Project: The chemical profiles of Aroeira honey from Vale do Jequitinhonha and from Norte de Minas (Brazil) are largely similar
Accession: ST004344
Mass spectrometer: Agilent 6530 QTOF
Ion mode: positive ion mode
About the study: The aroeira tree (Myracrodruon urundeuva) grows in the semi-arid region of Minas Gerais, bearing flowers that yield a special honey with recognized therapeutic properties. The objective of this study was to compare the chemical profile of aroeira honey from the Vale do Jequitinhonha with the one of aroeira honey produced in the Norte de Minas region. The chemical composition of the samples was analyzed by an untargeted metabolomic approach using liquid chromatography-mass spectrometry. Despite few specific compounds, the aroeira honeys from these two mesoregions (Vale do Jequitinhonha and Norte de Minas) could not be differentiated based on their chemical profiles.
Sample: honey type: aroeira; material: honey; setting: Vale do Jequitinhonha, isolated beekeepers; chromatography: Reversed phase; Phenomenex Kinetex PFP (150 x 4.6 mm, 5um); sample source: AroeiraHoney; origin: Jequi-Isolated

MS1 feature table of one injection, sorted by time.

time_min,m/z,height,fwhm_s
11.58,252.108,2.4e3,7
11.58,277.098,1.8e3,5
11.58,279.088,1.6e3,7
11.58,279.117,1.5e3,5
11.58,311.010,9.6e2,5
11.59,641.336,1.8e3,4
11.59,339.136,1.8e3,4
11.59,245.030,1.7e3,6
11.59,231.051,1.5e3,7
11.59,281.097,1.5e3,8
11.59,143.061,1.3e3,15
11.59,477.820,1.2e3,19
11.59,194.072,1.0e3,4
11.59,305.152,9.9e2,4
11.60,361.115,2.8e3,5
11.60,121.098,1.7e3,9
11.60,285.111,1.3e3,2
11.60,255.117,1.2e3,9
11.60,330.124,1.1e3,5
11.60,273.171,1.1e3,5
11.60,325.273,1.0e3,9
11.60,239.100,9.5e2,6
11.60,149.113,9.5e2,14
11.61,137.059,2.2e3,6
11.61,325.111,1.5e3,6
11.61,478.170,1.5e3,4
11.61,270.116,1.5e3,9
11.61,127.073,1.1e3,14
11.62,297.109,3.0e3,4
11.62,229.141,2.6e3,5
11.62,251.126,1.5e3,4
11.62,137.096,1.2e3,16
11.62,149.058,3.7e3,9
11.62,373.180,1.6e3,3
11.62,148.036,1.4e3,5
11.62,271.115,1.2e3,8
11.62,161.061,1.2e3,16
11.62,153.133,1.0e3,10
11.63,322.107,1.4e3,4
11.63,383.186,1.1e3,4
11.63,363.109,9.6e2,3
11.64,108.079,4.0e3,48
11.64,365.107,1.7e3,14
11.64,269.099,1.4e3,5
11.64,109.076,1.4e3,3
11.64,119.086,1.3e3,5
11.64,234.148,1.0e3,4
11.64,405.164,9.9e2,6
11.65,227.125,3.4e3,7
11.65,191.103,2.2e3,6
11.65,269.134,1.2e3,5
11.65,133.050,1.2e3,7
11.65,274.093,1.2e3,3
11.65,309.126,9.5e2,3
11.66,223.130,3.6e3,7
11.66,261.103,2.9e3,5
11.66,315.111,2.3e3,5
11.66,114.091,1.5e3,11
11.66,381.082,1.4e3,7
11.66,384.194,1.2e3,5
11.66,124.110,1.2e3,3
11.67,337.120,3.9e3,6
11.67,195.093,2.6e3,5
11.67,349.096,2.0e3,9
11.67,268.064,1.7e3,16
11.67,217.079,1.6e3,4
11.67,181.052,1.5e3,11
11.67,111.089,1.5e3,7
11.67,109.071,1.2e3,4
11.67,124.112,1.2e3,6
11.67,319.113,1.0e3,5
11.67,385.148,1.0e3,6
11.67,382.148,1.0e3,4
11.67,335.144,9.6e2,4
11.67,537.250,3.6e3,5
11.67,313.155,2.3e3,4
11.67,243.120,2.2e3,8
11.67,237.103,1.9e3,4
11.67,532.295,1.6e3,4
11.67,149.092,1.1e3,3
11.67,456.187,1.1e3,7
11.68,240.942,2.6e3,66
11.68,150.126,1.6e3,32
11.68,265.101,1.3e3,7
11.68,213.075,1.2e3,4
11.68,314.143,1.0e3,7
11.69,133.063,1.2e3,5
11.69,179.069,1.0e3,4
11.70,277.134,1.7e3,4
11.70,331.172,1.5e3,13
11.70,271.115,1.4e3,8
11.70,185.114,1.4e3,7
11.70,432.186,1.3e3,3
11.70,280.149,1.1e3,4
11.71,406.216,3.2e3,5
11.71,228.064,1.3e3,9
11.71,414.196,1.1e3,7
11.71,251.086,9.7e2,5
11.71,134.891,9.6e2,6
11.72,410.149,2.6e3,4
